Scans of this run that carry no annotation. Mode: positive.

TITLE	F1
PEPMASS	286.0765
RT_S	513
109.986 / 42; 204.861 / 145; 208.091 / 147; 227.024 / 182; 228.122 / 999;
228.165 / 214; 229.139 / 211; 233.899 / 157; 243.884 / 182

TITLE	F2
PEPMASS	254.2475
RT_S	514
97.103 / 185; 98.069 / 185; 126.134 / 239; 142.162 / 280; 176.055 / 307;
177.149 / 337; 195.134 / 197; 195.215 / 149; 236.207 / 72; 254.251 / 999

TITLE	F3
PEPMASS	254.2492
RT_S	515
111.113 / 224; 169.199 / 131; 195.196 / 151; 196.869 / 131; 212.233 / 163;
225.868 / 173; 254.249 / 999

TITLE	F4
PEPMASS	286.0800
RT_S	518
126.005 / 120; 226.023 / 194; 228.120 / 999; 228.759 / 65; 228.888 / 43;
229.111 / 130; 245.141 / 88; 284.289 / 277

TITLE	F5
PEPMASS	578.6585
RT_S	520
119.085 / 49; 186.063 / 39; 208.096 / 36; 218.089 / 46; 229.123 / 34;
255.234 / 70; 265.243 / 38; 268.161 / 30; 317.194 / 51; 325.365 / 44;
326.377 / 55; 522.605 / 104; 576.406 / 32; 578.659 / 999

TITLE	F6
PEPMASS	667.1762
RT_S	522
228.122 / 300; 239.095 / 600; 240.101 / 319; 241.095 / 326; 250.966 / 288;
285.008 / 294; 296.097 / 307; 324.997 / 468; 341.010 / 329; 359.026 / 458;
420.663 / 322; 429.087 / 999; 430.087 / 882; 431.100 / 335

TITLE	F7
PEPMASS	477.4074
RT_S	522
80.953 / 120; 98.983 / 999; 137.003 / 102; 228.119 / 154; 283.157 / 155;
316.862 / 85; 373.291 / 118; 377.220 / 124; 437.130 / 126; 458.401 / 89;
474.374 / 113; 475.380 / 120; 475.399 / 154; 475.499 / 165

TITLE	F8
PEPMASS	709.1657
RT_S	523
175.137 / 182; 190.903 / 110; 204.994 / 110; 211.147 / 105; 223.060 / 107;
233.178 / 193; 289.005 / 156; 365.100 / 124; 379.308 / 116; 439.733 / 122;
641.371 / 102; 675.430 / 145; 707.169 / 999; 709.159 / 959

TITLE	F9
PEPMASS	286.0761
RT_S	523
98.104 / 110; 186.972 / 78; 192.868 / 141; 228.116 / 999; 229.105 / 221;
243.884 / 77; 261.891 / 171; 267.213 / 106; 268.046 / 83; 284.166 / 33;
284.294 / 80

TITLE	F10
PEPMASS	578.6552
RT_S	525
228.119 / 44; 230.127 / 74; 298.345 / 120; 326.381 / 72; 374.905 / 41;
426.081 / 40; 436.992 / 59; 512.388 / 49; 521.457 / 41; 522.600 / 127;
536.585 / 74; 537.583 / 48; 576.626 / 46; 578.661 / 999

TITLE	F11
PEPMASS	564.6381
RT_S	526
228.118 / 230; 229.123 / 56; 248.930 / 55; 282.273 / 199; 283.279 / 44;
299.305 / 118; 300.310 / 62; 309.324 / 56; 310.308 / 275; 312.286 / 72;
329.034 / 47; 480.955 / 53; 561.519 / 105; 564.645 / 999

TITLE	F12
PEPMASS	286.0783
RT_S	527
80.948 / 154; 99.082 / 139; 111.121 / 149; 170.030 / 135; 203.868 / 73;
228.122 / 999; 229.123 / 255; 231.822 / 71; 250.940 / 165; 284.226 / 175;
284.324 / 97

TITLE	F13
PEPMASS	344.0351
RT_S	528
88.075 / 287; 228.121 / 999; 229.121 / 121

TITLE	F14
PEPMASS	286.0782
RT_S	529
80.952 / 207; 82.946 / 100; 215.994 / 69; 228.118 / 999; 229.120 / 125;
243.878 / 87; 261.895 / 78; 268.279 / 135; 284.297 / 111; 286.082 / 159

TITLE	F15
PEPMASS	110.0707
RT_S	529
109.406 / 45; 109.864 / 35; 109.898 / 45; 110.071 / 999

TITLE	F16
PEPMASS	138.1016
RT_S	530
95.086 / 166; 110.067 / 226; 112.948 / 124; 138.103 / 999

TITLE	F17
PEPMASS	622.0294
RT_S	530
228.119 / 122; 267.932 / 66; 286.082 / 114; 311.935 / 62; 333.078 / 62;
333.939 / 58; 393.968 / 72; 413.972 / 76; 461.136 / 59; 479.980 / 75;
540.016 / 91; 559.513 / 77; 565.438 / 55; 622.027 / 999

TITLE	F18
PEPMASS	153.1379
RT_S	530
152.076 / 195; 152.119 / 241; 153.055 / 267; 153.084 / 195; 153.107 / 535;
153.137 / 999

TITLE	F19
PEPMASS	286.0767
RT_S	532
200.858 / 148; 209.123 / 226; 210.103 / 180; 212.065 / 75; 221.017 / 234;
228.120 / 999; 229.120 / 208; 230.101 / 127; 240.011 / 125; 245.098 / 177;
284.289 / 166

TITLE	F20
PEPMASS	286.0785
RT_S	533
89.059 / 116; 211.126 / 96; 212.033 / 72; 215.073 / 66; 228.122 / 999;
230.126 / 91; 243.885 / 139; 268.137 / 73; 284.284 / 211

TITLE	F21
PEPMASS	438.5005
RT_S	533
98.981 / 53; 214.962 / 56; 215.255 / 74; 228.113 / 64; 235.015 / 44;
238.799 / 51; 266.118 / 24; 298.343 / 72; 336.136 / 44; 381.919 / 35;
387.331 / 65; 403.198 / 44; 422.372 / 53; 438.503 / 999

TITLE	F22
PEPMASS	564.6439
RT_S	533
130.041 / 85; 206.140 / 92; 228.117 / 149; 229.128 / 88; 281.297 / 88;
282.280 / 229; 283.294 / 118; 299.355 / 99; 310.308 / 358; 327.333 / 128;
355.830 / 127; 518.354 / 111; 561.502 / 128; 564.645 / 999

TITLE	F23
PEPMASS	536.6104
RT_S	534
253.042 / 73; 254.241 / 34; 281.292 / 41; 282.276 / 498; 283.285 / 44;
284.294 / 49; 284.329 / 72; 298.341 / 38; 299.308 / 86; 309.105 / 72;
365.164 / 93; 477.286 / 117; 534.599 / 55; 536.608 / 999

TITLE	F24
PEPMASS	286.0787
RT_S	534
80.946 / 147; 149.951 / 36; 195.864 / 40; 204.095 / 70; 211.130 / 95;
215.179 / 53; 221.003 / 103; 228.119 / 999; 229.122 / 76; 267.266 / 40;
284.327 / 76

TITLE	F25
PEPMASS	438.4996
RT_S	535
95.088 / 119; 101.069 / 55; 214.254 / 152; 228.124 / 66; 262.147 / 86;
270.305 / 109; 282.274 / 75; 298.952 / 95; 311.177 / 73; 367.355 / 81;
378.180 / 75; 436.015 / 57; 438.503 / 999

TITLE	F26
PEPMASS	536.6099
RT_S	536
228.118 / 37; 253.047 / 47; 281.293 / 46; 282.278 / 300; 283.289 / 33;
284.329 / 44; 299.303 / 54; 309.105 / 37; 350.131 / 30; 365.171 / 112;
421.226 / 48; 477.291 / 60; 534.595 / 122; 536.610 / 999

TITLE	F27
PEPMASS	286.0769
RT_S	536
167.180 / 91; 215.890 / 181; 228.082 / 77; 228.118 / 999; 261.892 / 104;
263.037 / 125; 281.900 / 74; 282.904 / 26; 284.099 / 37

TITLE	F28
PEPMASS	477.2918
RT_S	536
98.986 / 369; 116.994 / 261; 121.014 / 670; 200.851 / 268; 272.815 / 201;
351.261 / 325; 352.317 / 218; 355.238 / 255; 365.160 / 298; 419.129 / 282;
422.227 / 205; 437.238 / 315; 475.397 / 999; 477.297 / 456

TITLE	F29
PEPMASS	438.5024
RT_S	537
138.904 / 77; 165.163 / 66; 214.257 / 79; 215.257 / 112; 268.304 / 80;
284.812 / 54; 361.949 / 67; 367.262 / 85; 394.045 / 78; 396.298 / 30;
434.998 / 42; 438.500 / 999

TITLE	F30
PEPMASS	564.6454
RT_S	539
96.922 / 69; 228.119 / 217; 229.044 / 78; 229.134 / 134; 282.271 / 83;
284.275 / 69; 299.337 / 90; 300.313 / 62; 309.330 / 175; 310.304 / 175;
311.300 / 83; 419.235 / 73; 562.562 / 66; 564.642 / 999

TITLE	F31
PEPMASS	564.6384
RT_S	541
182.891 / 129; 228.122 / 341; 240.086 / 92; 281.302 / 208; 282.275 / 261;
283.278 / 152; 284.040 / 170; 310.309 / 149; 311.318 / 126; 316.764 / 97;
455.249 / 129; 485.083 / 100; 562.647 / 177; 564.642 / 999

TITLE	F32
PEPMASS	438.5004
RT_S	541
80.948 / 238; 101.074 / 197; 231.007 / 94; 258.207 / 94; 299.341 / 120;
305.115 / 120; 313.168 / 55; 354.981 / 104; 414.853 / 46; 435.698 / 26;
438.505 / 999

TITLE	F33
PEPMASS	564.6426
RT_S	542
228.116 / 335; 282.274 / 229; 282.300 / 99; 298.342 / 229; 299.301 / 120;
299.330 / 129; 310.309 / 195; 327.338 / 122; 399.007 / 172; 546.529 / 129;
561.530 / 97; 562.576 / 189; 562.632 / 219; 564.646 / 999

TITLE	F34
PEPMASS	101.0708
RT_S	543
100.051 / 50; 100.066 / 195; 101.071 / 999

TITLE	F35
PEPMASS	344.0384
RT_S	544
202.186 / 36; 228.117 / 999; 229.123 / 174; 239.935 / 118; 257.103 / 94;
273.148 / 125; 308.048 / 98

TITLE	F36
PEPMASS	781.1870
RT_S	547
224.064 / 114; 225.039 / 117; 266.995 / 104; 269.000 / 172; 281.049 / 116;
299.057 / 149; 355.068 / 138; 356.074 / 174; 372.102 / 258; 373.099 / 212;
429.079 / 126; 432.087 / 108; 778.222 / 113; 781.189 / 999

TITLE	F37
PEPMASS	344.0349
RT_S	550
137.069 / 66; 149.928 / 59; 191.177 / 76; 216.113 / 122; 228.069 / 66;
228.121 / 999; 268.099 / 88; 298.296 / 66; 323.041 / 103; 332.230 / 55;
342.339 / 55

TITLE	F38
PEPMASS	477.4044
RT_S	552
98.983 / 999; 221.159 / 257; 228.123 / 524; 229.125 / 171; 352.280 / 211;
353.149 / 191; 368.096 / 164; 378.296 / 162; 413.044 / 162; 431.997 / 223;
475.339 / 164; 475.401 / 340; 475.433 / 159; 477.409 / 176

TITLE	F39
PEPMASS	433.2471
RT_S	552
99.062 / 138; 190.897 / 117; 210.106 / 125; 228.119 / 999; 229.122 / 177;
268.114 / 112; 319.097 / 39; 335.142 / 86; 378.452 / 127; 396.193 / 91

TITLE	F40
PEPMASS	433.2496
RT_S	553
98.985 / 124; 125.066 / 69; 194.064 / 39; 211.164 / 101; 228.121 / 999;
230.125 / 85; 242.838 / 76; 258.806 / 82; 265.080 / 66; 274.110 / 82;
276.201 / 77; 315.199 / 54; 431.320 / 42; 431.359 / 96

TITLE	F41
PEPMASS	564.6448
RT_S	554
206.896 / 83; 228.122 / 108; 229.154 / 108; 283.290 / 150; 299.320 / 110;
310.321 / 88; 437.070 / 135; 437.098 / 137; 457.407 / 97; 521.325 / 76;
555.444 / 79; 562.570 / 171; 563.105 / 97; 564.646 / 999

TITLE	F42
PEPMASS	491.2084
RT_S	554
141.163 / 362; 225.871 / 312; 226.101 / 243; 228.120 / 835; 229.131 / 284;
258.023 / 210; 260.864 / 354; 270.310 / 238; 286.079 / 999; 349.096 / 300;
362.984 / 222; 375.163 / 185; 434.388 / 226; 472.182 / 345

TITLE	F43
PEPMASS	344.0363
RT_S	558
210.104 / 108; 228.119 / 999; 229.126 / 147; 230.138 / 29; 260.041 / 97;
313.131 / 97

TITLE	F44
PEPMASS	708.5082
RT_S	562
311.292 / 178; 383.138 / 366; 439.201 / 392; 440.205 / 217; 495.259 / 999;
551.328 / 583; 552.334 / 263; 607.393 / 364; 608.414 / 175; 663.458 / 564;
664.461 / 763; 669.464 / 395; 687.484 / 214; 708.506 / 539

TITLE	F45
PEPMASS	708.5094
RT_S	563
327.083 / 215; 383.140 / 318; 439.199 / 211; 495.261 / 466; 496.252 / 307;
499.880 / 185; 551.322 / 698; 552.327 / 231; 607.398 / 411; 663.453 / 433;
664.448 / 178; 664.469 / 205; 687.460 / 215; 708.503 / 999

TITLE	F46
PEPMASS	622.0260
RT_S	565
228.113 / 339; 229.102 / 200; 249.931 / 137; 254.919 / 137; 333.946 / 198;
379.959 / 188; 391.983 / 124; 437.238 / 131; 447.343 / 135; 455.988 / 240;
475.981 / 230; 540.010 / 215; 573.342 / 160; 622.029 / 999

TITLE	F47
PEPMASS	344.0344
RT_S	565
80.951 / 132; 133.930 / 198; 222.898 / 173; 228.118 / 999; 229.128 / 129;
267.304 / 85; 300.034 / 223; 302.086 / 116

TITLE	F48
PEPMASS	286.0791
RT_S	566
80.948 / 221; 82.945 / 173; 100.953 / 210; 126.967 / 153; 165.930 / 290;
199.033 / 247; 224.115 / 133; 226.103 / 182; 227.946 / 176; 228.124 / 999;
229.122 / 641; 261.910 / 275; 269.070 / 219; 284.080 / 236

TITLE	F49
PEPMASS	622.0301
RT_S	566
214.040 / 87; 228.120 / 165; 245.936 / 89; 246.127 / 107; 281.906 / 74;
291.936 / 74; 337.872 / 79; 356.963 / 105; 415.974 / 121; 417.003 / 121;
477.995 / 78; 497.010 / 78; 619.389 / 81; 622.032 / 999

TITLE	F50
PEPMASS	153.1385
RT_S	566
135.073 / 171; 153.136 / 999

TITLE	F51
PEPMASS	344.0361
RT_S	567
143.989 / 135; 156.076 / 193; 183.995 / 214; 226.104 / 161; 228.119 / 999;
229.122 / 320; 233.183 / 98; 320.894 / 159; 342.265 / 130

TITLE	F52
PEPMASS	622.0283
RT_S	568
167.074 / 171; 225.972 / 149; 228.114 / 357; 254.920 / 93; 271.933 / 216;
274.929 / 107; 289.956 / 114; 290.934 / 112; 329.948 / 103; 353.966 / 115;
456.006 / 99; 540.010 / 171; 558.026 / 129; 622.023 / 999

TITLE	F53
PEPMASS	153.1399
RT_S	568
109.076 / 223; 153.138 / 999

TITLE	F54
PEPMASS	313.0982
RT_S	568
226.100 / 199; 227.135 / 208; 228.120 / 999; 253.275 / 267; 269.155 / 254;
274.113 / 236; 311.258 / 199; 311.311 / 187

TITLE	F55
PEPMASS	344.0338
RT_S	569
196.865 / 60; 206.047 / 140; 228.068 / 105; 228.124 / 999; 251.179 / 112;
268.136 / 238; 301.030 / 66; 303.077 / 124; 304.974 / 103; 342.277 / 110

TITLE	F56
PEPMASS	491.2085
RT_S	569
168.175 / 469; 175.149 / 274; 228.122 / 999; 270.317 / 564; 280.953 / 361;
283.839 / 340; 285.840 / 257; 286.083 / 987; 298.350 / 240; 376.705 / 290;
401.136 / 232; 408.771 / 240; 426.273 / 328; 489.348 / 299

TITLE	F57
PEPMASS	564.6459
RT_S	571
183.933 / 296; 225.889 / 272; 254.981 / 220; 281.306 / 235; 282.281 / 999;
298.363 / 181; 299.314 / 202; 308.296 / 362; 311.319 / 199; 319.144 / 259;
357.982 / 223; 459.029 / 184; 561.372 / 184; 562.640 / 193

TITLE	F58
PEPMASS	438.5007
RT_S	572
105.030 / 54; 174.050 / 37; 189.949 / 44; 230.989 / 53; 234.012 / 33;
270.320 / 114; 270.341 / 67; 271.323 / 69; 273.097 / 58; 311.132 / 52;
358.907 / 37; 389.985 / 48; 399.966 / 27; 438.497 / 999

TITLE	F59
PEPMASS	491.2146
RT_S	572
165.928 / 841; 165.962 / 885; 228.122 / 727; 242.288 / 639; 265.220 / 911;
270.322 / 999; 279.162 / 631; 283.152 / 911; 286.070 / 482; 287.150 / 473;
288.082 / 631; 314.983 / 482; 374.976 / 464; 447.977 / 719

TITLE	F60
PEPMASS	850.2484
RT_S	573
223.066 / 390; 281.049 / 335; 285.014 / 303; 297.084 / 369; 299.057 / 436;
355.069 / 881; 359.026 / 303; 371.098 / 999; 372.097 / 450; 373.096 / 299;
445.120 / 299; 446.118 / 303; 808.007 / 324; 850.255 / 386

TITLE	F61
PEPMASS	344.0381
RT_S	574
228.094 / 188; 228.120 / 999; 284.301 / 126; 300.105 / 130; 342.269 / 138

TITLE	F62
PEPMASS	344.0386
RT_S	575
210.129 / 42; 228.119 / 999; 229.122 / 42; 268.018 / 128; 342.163 / 194

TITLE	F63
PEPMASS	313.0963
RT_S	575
149.056 / 853; 150.981 / 560; 193.992 / 617; 207.028 / 422; 227.754 / 300;
228.117 / 999; 229.100 / 130; 257.096 / 495; 290.955 / 414

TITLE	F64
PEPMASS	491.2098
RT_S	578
149.020 / 363; 183.211 / 469; 228.119 / 926; 229.122 / 340; 251.803 / 329;
270.315 / 826; 276.188 / 541; 286.045 / 374; 286.081 / 999; 288.079 / 720;
290.121 / 430; 451.806 / 653; 453.391 / 335; 489.413 / 424

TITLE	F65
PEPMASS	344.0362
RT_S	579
87.043 / 121; 124.086 / 103; 148.047 / 96; 216.104 / 93; 226.109 / 161;
228.118 / 999; 239.127 / 73; 242.871 / 110; 282.945 / 107; 298.075 / 79;
305.085 / 100; 325.200 / 107; 325.265 / 85; 342.282 / 97

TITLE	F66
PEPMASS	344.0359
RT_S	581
98.965 / 151; 140.086 / 99; 190.979 / 153; 221.140 / 87; 228.119 / 999;
230.125 / 143; 237.190 / 48; 241.152 / 213; 243.895 / 190; 267.191 / 165;
280.905 / 116; 294.903 / 25; 309.109 / 147; 342.264 / 112

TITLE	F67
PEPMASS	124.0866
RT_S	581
115.964 / 16; 124.087 / 999

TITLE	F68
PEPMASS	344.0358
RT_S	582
202.106 / 204; 228.123 / 999; 229.112 / 162; 256.889 / 68; 258.816 / 166;
298.041 / 102; 301.987 / 106; 314.200 / 45; 341.066 / 162; 342.178 / 102

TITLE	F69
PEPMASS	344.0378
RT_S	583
199.139 / 138; 199.870 / 136; 226.098 / 138; 228.119 / 999; 303.922 / 64;
320.905 / 57; 321.011 / 125; 342.268 / 50

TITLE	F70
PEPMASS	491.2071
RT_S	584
211.162 / 218; 228.123 / 581; 230.122 / 171; 231.124 / 258; 271.106 / 218;
286.082 / 999; 287.082 / 334; 287.159 / 218; 298.336 / 338; 298.361 / 189;
323.007 / 291; 359.983 / 218; 451.786 / 189; 472.405 / 261

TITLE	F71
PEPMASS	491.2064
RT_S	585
167.077 / 350; 181.124 / 328; 183.208 / 388; 228.119 / 618; 230.121 / 272;
242.003 / 388; 242.295 / 318; 248.998 / 300; 286.077 / 999; 286.254 / 332;
287.098 / 470; 288.074 / 282; 318.811 / 314; 457.158 / 290

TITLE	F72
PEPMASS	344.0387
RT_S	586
151.938 / 78; 156.995 / 104; 228.123 / 999; 229.123 / 223; 239.074 / 21;
302.026 / 104; 302.962 / 142; 322.899 / 134; 342.273 / 138

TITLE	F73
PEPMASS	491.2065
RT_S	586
80.947 / 232; 98.983 / 398; 179.178 / 326; 180.120 / 235; 228.118 / 999;
286.083 / 713; 288.072 / 308; 356.104 / 246; 364.111 / 228; 433.294 / 329;
443.963 / 243; 449.371 / 279; 469.795 / 261; 488.350 / 235

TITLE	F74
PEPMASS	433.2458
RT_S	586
218.114 / 106; 228.120 / 999; 229.125 / 290; 280.996 / 134; 302.834 / 140;
320.012 / 64; 324.733 / 123; 393.277 / 105; 397.169 / 32; 431.269 / 147

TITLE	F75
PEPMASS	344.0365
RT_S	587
131.926 / 61; 163.076 / 79; 166.128 / 65; 174.952 / 106; 228.119 / 999;
228.152 / 66; 229.126 / 121; 264.240 / 90; 271.166 / 109; 279.964 / 93;
301.854 / 49; 302.021 / 51; 303.858 / 51; 342.269 / 76

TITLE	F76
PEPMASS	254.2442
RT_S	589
173.095 / 254; 195.065 / 277; 212.236 / 999; 213.087 / 244; 213.235 / 228;
254.243 / 340

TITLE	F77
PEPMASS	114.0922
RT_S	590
101.962 / 227; 114.092 / 999

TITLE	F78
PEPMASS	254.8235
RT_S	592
80.950 / 883; 97.101 / 999; 138.909 / 544; 187.094 / 357; 196.846 / 205;
212.099 / 642; 212.239 / 695; 238.115 / 803; 253.143 / 909

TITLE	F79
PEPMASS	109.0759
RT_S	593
81.047 / 228; 109.074 / 999

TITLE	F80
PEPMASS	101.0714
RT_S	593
80.049 / 174; 101.070 / 999

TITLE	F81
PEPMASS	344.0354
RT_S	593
107.969 / 169; 139.893 / 25; 163.079 / 103; 178.993 / 122; 198.859 / 56;
199.862 / 120; 228.119 / 999; 229.118 / 139; 229.840 / 72; 229.967 / 58;
232.022 / 40; 252.229 / 110; 275.769 / 55; 279.875 / 74

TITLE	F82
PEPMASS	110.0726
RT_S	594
108.515 / 76; 110.071 / 999

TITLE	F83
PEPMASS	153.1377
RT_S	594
124.108 / 41; 153.137 / 999

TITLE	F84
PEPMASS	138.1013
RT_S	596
136.921 / 33; 137.073 / 72; 137.106 / 171; 137.130 / 47; 138.103 / 999;
138.137 / 128

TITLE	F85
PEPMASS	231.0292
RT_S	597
103.964 / 105; 113.958 / 101; 130.962 / 104; 137.967 / 108; 148.975 / 407;
158.969 / 518; 159.953 / 152; 171.991 / 999; 172.033 / 102; 173.990 / 326;
174.956 / 117; 191.004 / 115; 191.132 / 108; 231.029 / 394

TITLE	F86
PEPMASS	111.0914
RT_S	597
87.007 / 153; 88.003 / 197; 89.002 / 135; 90.006 / 411; 91.004 / 145;
91.065 / 56; 96.007 / 283; 97.952 / 75; 99.018 / 83; 100.015 / 89;
109.018 / 119; 111.092 / 999

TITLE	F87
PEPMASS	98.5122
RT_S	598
74.939 / 167; 77.997 / 156; 78.997 / 260; 82.996 / 351; 83.996 / 146;
84.994 / 110; 87.005 / 999; 88.005 / 766; 90.010 / 111; 91.001 / 129;
96.007 / 180; 97.012 / 311

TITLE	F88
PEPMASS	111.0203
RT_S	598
77.998 / 122; 79.000 / 55; 87.004 / 200; 88.005 / 86; 89.002 / 48;
90.009 / 136; 91.009 / 85; 97.009 / 75; 98.005 / 86; 98.959 / 100;
99.013 / 306; 100.013 / 248; 109.021 / 47; 111.020 / 999

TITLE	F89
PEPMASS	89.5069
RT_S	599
77.999 / 521; 78.999 / 248; 81.937 / 72; 82.000 / 86; 82.997 / 301;
83.935 / 67; 83.998 / 86; 86.008 / 109; 87.004 / 999; 88.006 / 309

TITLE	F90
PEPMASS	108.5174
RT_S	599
77.999 / 105; 81.935 / 53; 87.004 / 999; 90.948 / 112; 98.014 / 438;
98.091 / 20; 99.022 / 44; 99.040 / 25; 99.948 / 249; 105.998 / 109

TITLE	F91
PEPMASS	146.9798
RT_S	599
105.933 / 125; 119.973 / 241; 123.965 / 783; 124.983 / 122; 129.971 / 349;
130.013 / 183; 133.961 / 235; 136.985 / 136; 138.955 / 146; 141.003 / 122;
141.991 / 204; 142.987 / 125; 145.038 / 169; 146.980 / 999

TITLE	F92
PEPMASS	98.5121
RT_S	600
76.998 / 123; 77.999 / 210; 78.997 / 85; 82.997 / 315; 83.997 / 64;
87.004 / 999; 87.874 / 31; 88.004 / 516; 89.009 / 124; 89.960 / 64;
92.001 / 91; 96.999 / 105

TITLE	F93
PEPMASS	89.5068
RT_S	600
77.999 / 180; 78.999 / 97; 81.998 / 26; 82.996 / 162; 83.998 / 29;
86.009 / 29; 87.005 / 999; 88.004 / 37

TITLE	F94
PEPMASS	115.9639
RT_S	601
105.932 / 132; 115.963 / 999

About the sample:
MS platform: maXis
Study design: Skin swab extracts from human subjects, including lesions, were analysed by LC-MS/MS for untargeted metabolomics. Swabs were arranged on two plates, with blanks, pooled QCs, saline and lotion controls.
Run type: blank
Dataset: skin swabs
